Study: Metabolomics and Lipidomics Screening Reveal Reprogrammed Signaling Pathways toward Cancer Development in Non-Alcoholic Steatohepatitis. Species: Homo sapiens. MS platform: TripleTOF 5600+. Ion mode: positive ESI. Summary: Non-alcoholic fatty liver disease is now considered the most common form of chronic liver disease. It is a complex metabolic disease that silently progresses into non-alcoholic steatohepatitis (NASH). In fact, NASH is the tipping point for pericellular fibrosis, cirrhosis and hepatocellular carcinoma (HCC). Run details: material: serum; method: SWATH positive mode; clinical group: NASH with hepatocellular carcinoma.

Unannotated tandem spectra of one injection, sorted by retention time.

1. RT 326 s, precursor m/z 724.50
above 50% of base peak at m/z 710.029 710.340 714.458 716.128 716.353 716.599 720.242 721.635 721.667 722.327.
15-50% at m/z 112.896 704.294 708.624 709.673 712.090 715.568 716.846 717.593 718.344 720.374 721.208 722.088.

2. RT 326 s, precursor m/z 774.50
above 50% of base peak at m/z 760.272 771.342 772.959.
15-50% at m/z 112.898 281.051 429.102 493.380 500.119 533.190 751.067 758.209 758.373 759.134 759.220 759.858 763.475 763.834 764.584 765.330 765.673 768.311 770.891.

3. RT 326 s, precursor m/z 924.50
above 50% of base peak at m/z 901.113 904.389 904.724 905.055 905.398 905.727 906.059 912.400 918.368.
15-50% at m/z 901.335 906.302 906.403 906.733 911.358 911.736 912.033 912.732 917.356 917.721 918.048 919.250 922.018.

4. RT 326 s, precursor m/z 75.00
above 50% of base peak at m/z 59.049.
15-50% at m/z 53.002 61.034 69.044.
4-15% at m/z 58.068 60.044 70.064 73.064.
below 4% at m/z 53.038 55.054 56.048 58.035 60.082 62.033 65.035 67.051 72.079.

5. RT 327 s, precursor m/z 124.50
above 50% of base peak at m/z 58.063 118.084.
15-50% at m/z 55.020 55.053 59.047 59.071 65.038 73.064 77.036 84.043 86.059 86.093 108.072 119.031 121.028 121.088.
4-15% at m/z 69.069 80.048 89.057 91.054 93.059 109.070.

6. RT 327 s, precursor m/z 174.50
above 50% of base peak at m/z 135.043 153.064.
15-50% at m/z 61.009 72.080 89.059 133.031 136.038 151.096 159.111.
4-15% at m/z 55.053 56.048 104.051 107.047 108.042 110.059 113.106 146.064 149.022 154.067 162.108 171.114 172.099.

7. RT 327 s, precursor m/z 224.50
above 50% of base peak at m/z 119.049 123.045 136.077 142.087 165.056 205.160.
15-50% at m/z 70.065 85.029 91.054 93.070 119.018 129.067 130.066 137.078 147.042 149.024 159.066 163.040 177.106 184.097 218.138 222.118.

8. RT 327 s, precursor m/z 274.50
above 50% of base peak at m/z 149.022.
15-50% at m/z 137.045 151.060.
4-15% at m/z 120.078 121.029 136.063 150.025 152.061 166.070 195.112 205.085 223.106 252.165 257.114 262.163 269.099.
below 4% at m/z 159.026 175.115 193.081 254.157 265.021 267.134.

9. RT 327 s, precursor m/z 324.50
above 50% of base peak at m/z 319.136.
15-50% at m/z 173.040 174.989 188.055 194.103 197.924 223.074 267.172 301.120 305.147 307.044 312.227 320.136 321.056 321.122.
4-15% at m/z 151.059 305.118 310.172 312.133 313.262 315.092 316.119.

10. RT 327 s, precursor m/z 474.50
above 50% of base peak at m/z 429.088 445.122 456.149.
15-50% at m/z 147.067 207.032 221.082 295.100 341.021 342.018 343.017 369.119 430.091 431.090 446.122 447.115 459.171 462.150 463.151.
4-15% at m/z 281.046 305.090 457.212 460.173.

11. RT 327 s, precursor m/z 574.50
above 50% of base peak at m/z 321.061 355.065 551.196 552.267 557.269 566.377 567.288 570.220.
15-50% at m/z 173.042 175.121 189.086 221.085 222.083 292.091 305.083 307.048 320.095 323.156 549.479 552.210 556.296 571.256.

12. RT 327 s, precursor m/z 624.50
above 50% of base peak at m/z 355.071 610.183 611.177 612.177.
15-50% at m/z 221.083 356.068 357.068 612.271 613.193.
4-15% at m/z 112.894 267.005 281.048 321.060 336.070 358.066 400.984 401.984 427.098 484.136 498.191 596.272 613.271.

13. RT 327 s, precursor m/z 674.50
above 50% of base peak at m/z 355.079 429.094 651.242 656.226 667.225.
15-50% at m/z 221.079 297.121 341.027 356.070 430.084 431.089 652.226 652.283 656.315 657.108 657.517 661.237 667.305 669.052 669.315 670.376 672.173.

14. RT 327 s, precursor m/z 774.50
above 50% of base peak at m/z 716.334 758.218 759.218 760.323 766.682.
15-50% at m/z 112.895 281.047 341.023 427.101 495.437 501.212 523.472 755.837 756.647 758.260 759.562 762.328 765.323 765.982 768.439 768.904 772.798.

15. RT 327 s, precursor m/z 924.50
above 50% of base peak at m/z 905.075 905.414.
15-50% at m/z 891.746 901.113 901.437 901.785 904.391 904.724 905.739 906.077 906.287 906.408 906.740 912.407 912.727 913.060 913.408 914.757 918.068 918.714 919.720 921.997.

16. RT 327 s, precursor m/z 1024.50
above 50% of base peak at m/z 979.716 1002.801 1004.818 1005.768 1010.346 1010.740 1011.796 1012.470.
15-50% at m/z 112.897 307.035 366.140 427.101 932.515 984.846 1004.420 1005.493 1010.907 1011.424 1014.966 1015.924 1018.794 1019.506.

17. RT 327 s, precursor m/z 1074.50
above 50% of base peak at m/z 307.039 1062.982 1064.135.
15-50% at m/z 114.893 192.963 197.065 283.974 657.234 924.327 980.335 1051.564 1057.781 1066.097 1068.667 1068.916.
4-15% at m/z 261.064 878.270 1055.958 1056.968 1059.752.

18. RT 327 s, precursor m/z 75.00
above 50% of base peak at m/z 59.049.
15-50% at m/z 60.044 69.043.
4-15% at m/z 53.002 53.039 55.053 56.049 61.034 70.064 72.079 73.067.
below 4% at m/z 50.014 51.023 57.035 58.028 58.065 62.039 63.998 65.038 68.048 71.064 72.039.

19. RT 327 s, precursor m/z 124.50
above 50% of base peak at m/z 118.085.
15-50% at m/z 58.064 59.048 59.069 65.036 86.059 86.095 89.059 119.037.
4-15% at m/z 55.021 55.054 72.079 73.062 77.038 81.067 103.057 105.067 109.012 115.052 119.080 121.030 122.095.

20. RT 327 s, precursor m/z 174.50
above 50% of base peak at m/z 153.065.
15-50% at m/z 72.079 89.058 108.043 133.031 135.044 136.039 149.022 151.097 159.113 160.075.
4-15% at m/z 55.053 56.049 61.010 104.051 107.048 110.057 113.104 119.065 142.084 154.069 162.113.

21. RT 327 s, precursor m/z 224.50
above 50% of base peak at m/z 85.029 91.054 119.049 136.076 149.024 165.058 205.158.
15-50% at m/z 70.065 77.038 93.070 95.049 119.014 123.045 129.068 130.067 145.100 159.068 163.040 218.138 219.175 220.179 222.114.

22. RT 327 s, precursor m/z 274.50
above 50% of base peak at m/z 149.023.
15-50% at m/z 137.045 151.061.
4-15% at m/z 85.027 120.080 136.065 150.025 150.056 152.058 159.027 166.073 195.112 205.088 252.155 253.126 254.164 257.112 258.118 261.091 262.165 265.149 269.108.

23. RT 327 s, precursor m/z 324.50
above 50% of base peak at m/z 319.137.
15-50% at m/z 151.059 160.074 194.101 305.124 307.044 308.056 310.175 320.145 321.060 321.116 322.117.
4-15% at m/z 136.073 149.024 173.045 173.083 267.169 297.150 301.135 309.043 311.133 312.226.

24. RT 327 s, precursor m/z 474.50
above 50% of base peak at m/z 341.017 445.110 456.147.
15-50% at m/z 73.047 147.065 207.034 221.085 295.103 307.057 342.026 343.019 369.120 429.095 430.094 446.122 447.123 462.155.
4-15% at m/z 188.059 208.038 281.051 324.993 431.078.

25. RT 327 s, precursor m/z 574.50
above 50% of base peak at m/z 305.078 307.041 556.284 557.270 571.276.
15-50% at m/z 175.118 291.073 301.129 313.275 321.056 323.156 354.174 382.174 551.508 552.234 554.263 559.159 560.311 561.256 563.506 564.233 570.301.

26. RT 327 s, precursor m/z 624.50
above 50% of base peak at m/z 355.067 610.181 611.185 612.182.
15-50% at m/z 221.087 223.093 281.052 336.072 356.071 357.065 577.521 596.258 613.180 618.255.
4-15% at m/z 267.005 321.059 592.220 603.270 606.551 610.286 612.288 613.267.

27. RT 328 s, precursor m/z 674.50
above 50% of base peak at m/z 341.013 429.096 651.248 667.208 667.366.
15-50% at m/z 221.091 295.106 355.070 356.070 430.087 516.079 655.279 657.131 657.224 657.389 662.291 665.837 666.254 666.787 669.053 669.225 669.558.

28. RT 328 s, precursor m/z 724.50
above 50% of base peak at m/z 706.730 716.091 722.325.
15-50% at m/z 112.894 702.357 705.640 706.335 709.677 710.332 710.606 710.663 711.311 713.341 716.354 716.453 717.095 717.330 719.654 720.336 722.590 722.812 722.856.

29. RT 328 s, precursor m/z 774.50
above 50% of base peak at m/z 758.217 759.220.
15-50% at m/z 274.120 307.056 503.119 509.364 634.799 640.239 750.696 754.488 760.221 761.218 764.326 765.121 765.338 765.667 765.992 766.354 766.627 771.626 771.841 772.692.

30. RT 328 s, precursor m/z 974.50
above 50% of base peak at m/z 954.456 954.785 955.451 962.447 968.139 968.456.
15-50% at m/z 954.342 955.112 955.169 955.241 955.784 961.771 962.791 963.457 967.797 968.790 969.115 970.090 970.440 970.566 971.437 972.447.
